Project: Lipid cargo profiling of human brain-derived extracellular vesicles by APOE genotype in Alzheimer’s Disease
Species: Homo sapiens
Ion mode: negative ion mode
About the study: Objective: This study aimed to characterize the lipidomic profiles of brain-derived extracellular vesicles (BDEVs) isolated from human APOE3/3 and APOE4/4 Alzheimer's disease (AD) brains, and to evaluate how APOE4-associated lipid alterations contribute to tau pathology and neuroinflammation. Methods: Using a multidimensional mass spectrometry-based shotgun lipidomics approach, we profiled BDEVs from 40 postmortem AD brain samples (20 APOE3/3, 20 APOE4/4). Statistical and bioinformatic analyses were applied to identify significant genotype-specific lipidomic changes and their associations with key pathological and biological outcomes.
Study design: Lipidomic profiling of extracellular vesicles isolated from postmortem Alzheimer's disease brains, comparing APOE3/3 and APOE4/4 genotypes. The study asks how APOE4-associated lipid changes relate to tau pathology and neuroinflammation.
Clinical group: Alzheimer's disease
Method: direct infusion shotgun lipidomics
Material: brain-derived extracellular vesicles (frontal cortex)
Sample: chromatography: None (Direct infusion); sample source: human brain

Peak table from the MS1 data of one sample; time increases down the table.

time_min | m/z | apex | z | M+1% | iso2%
2.00 | 808.512 | 7.2e4 | - | - | -
2.00 | 795.519 | 7.0e4 | - | - | -
2.00 | 882.514 | 6.8e4 | - | - | -
2.00 | 737.997 | 6.6e4 | - | - | -
2.00 | 904.952 | 6.1e4 | - | - | -
2.00 | 879.608 | 5.7e4 | - | - | -
2.00 | 710.471 | 5.3e4 | 2 | 82 | -
2.00 | 944.889 | 5.1e4 | - | - | -
2.00 | 844.948 | 5.1e4 | - | - | -
2.00 | 838.941 | 5.0e4 | - | - | -
2.00 | 784.939 | 4.9e4 | - | - | -
2.00 | 994.886 | 4.9e4 | - | - | -
2.00 | 759.538 | 4.8e4 | - | - | -
2.00 | 810.565 | 4.8e4 | - | - | -
2.00 | 880.499 | 4.7e4 | - | - | -
2.00 | 876.670 | 4.6e4 | - | - | -
2.00 | 905.659 | 4.6e4 | - | - | -
2.00 | 902.936 | 4.5e4 | - | - | -
2.01 | 942.424 | 5.9e4 | - | - | -
2.01 | 659.539 | 4.3e4 | - | - | -
2.01 | 570.949 | 3.5e4 | - | - | -
2.03 | 778.539 | 4.3e4 | - | - | -
2.03 | 736.506 | 4.1e4 | - | - | -
2.04 | 744.955 | 3.7e4 | - | - | -
2.04 | 800.500 | 3.1e4 | - | - | -
2.08 | 791.940 | 7.4e4 | - | - | -
2.08 | 803.565 | 3.1e4 | - | - | -
2.10 | 807.537 | 4.2e4 | - | - | -
2.10 | 845.611 | 4.0e4 | - | - | -
2.10 | 568.452 | 3.8e4 | - | - | -
2.10 | 834.952 | 3.6e4 | - | - | -
2.11 | 894.892 | 4.6e4 | - | - | -
2.11 | 718.961 | 4.5e4 | - | - | -
2.11 | 609.455 | 4.1e4 | - | - | -
2.11 | 620.962 | 4.0e4 | - | - | -
2.11 | 724.530 | 3.9e4 | - | - | -
2.11 | 836.579 | 3.6e4 | - | - | -
2.11 | 855.938 | 3.6e4 | - | - | -
2.11 | 685.448 | 3.5e4 | - | - | -
2.14 | 720.957 | 4.1e4 | - | - | -
2.14 | 736.488 | 3.4e4 | - | - | -
2.15 | 658.941 | 4.4e4 | - | - | -
2.15 | 742.498 | 4.0e4 | - | - | -
2.15 | 769.572 | 3.2e4 | - | - | -
2.15 | 786.567 | 3.7e4 | - | - | -
2.15 | 635.451 | 3.7e4 | - | - | -
2.15 | 652.969 | 3.3e4 | - | - | -
2.16 | 718.444 | 4.7e4 | - | - | -
2.16 | 600.976 | 4.3e4 | - | - | -
2.16 | 802.960 | 4.2e4 | - | - | -
2.16 | 751.440 | 4.1e4 | - | - | -
2.16 | 818.955 | 3.4e4 | - | - | -
2.16 | 736.989 | 3.3e4 | - | - | -
2.20 | 742.445 | 3.4e4 | - | - | -
2.21 | 578.915 | 8.4e4 | - | - | -
2.22 | 886.944 | 4.8e4 | - | - | -
2.22 | 661.908 | 4.0e4 | - | - | -
2.23 | 586.961 | 9.5e4 | - | - | -
2.23 | 970.923 | 7.6e4 | - | - | -
2.23 | 988.932 | 7.4e4 | - | - | -
2.23 | 618.967 | 6.9e4 | - | - | -
2.23 | 752.946 | 6.9e4 | - | - | -
2.23 | 874.656 | 6.6e4 | - | - | -
2.23 | 738.947 | 6.6e4 | - | - | -
2.23 | 636.958 | 6.6e4 | - | - | -
2.23 | 652.953 | 6.5e4 | - | - | -
2.23 | 795.520 | 4.7e4 | - | - | -
2.24 | 952.933 | 7.6e4 | - | - | -
2.24 | 570.966 | 6.8e4 | - | - | -
2.24 | 902.935 | 6.2e4 | - | - | -
2.24 | 786.932 | 6.0e4 | - | - | -
2.24 | 736.952 | 5.9e4 | - | - | -
2.24 | 820.516 | 3.3e4 | - | - | -
2.26 | 921.931 | 8.0e4 | - | - | -
2.26 | 790.538 | 7.6e4 | - | - | -
2.26 | 570.950 | 5.5e4 | - | - | -
2.26 | 991.473 | 5.2e4 | - | - | -
2.27 | 994.885 | 9.4e4 | - | - | -
2.27 | 880.946 | 9.3e4 | - | - | -
2.27 | 942.424 | 9.2e4 | - | - | -
2.27 | 784.938 | 9.2e4 | - | - | -
2.27 | 934.945 | 9.1e4 | - | - | -
2.27 | 668.964 | 8.8e4 | - | - | -
2.27 | 768.441 | 8.7e4 | - | - | -
2.27 | 638.953 | 8.2e4 | - | - | -
2.27 | 967.926 | 7.9e4 | - | - | -
2.27 | 670.944 | 7.7e4 | - | - | -
2.27 | 802.960 | 7.6e4 | - | - | -
2.27 | 559.458 | 6.6e4 | - | - | -
2.27 | 855.939 | 5.8e4 | - | - | -
2.27 | 755.946 | 5.6e4 | - | - | -
2.27 | 852.940 | 5.5e4 | - | - | -
2.28 | 635.451 | 8.2e4 | - | - | -
2.28 | 987.922 | 5.5e4 | - | - | -
2.28 | 943.931 | 5.2e4 | - | - | -
2.28 | 650.973 | 5.2e4 | - | - | -
2.28 | 867.596 | 5.2e4 | - | - | -
2.28 | 718.961 | 4.3e4 | - | - | -
2.29 | 851.433 | 7.2e4 | - | - | -
2.29 | 566.954 | 6.1e4 | - | - | -
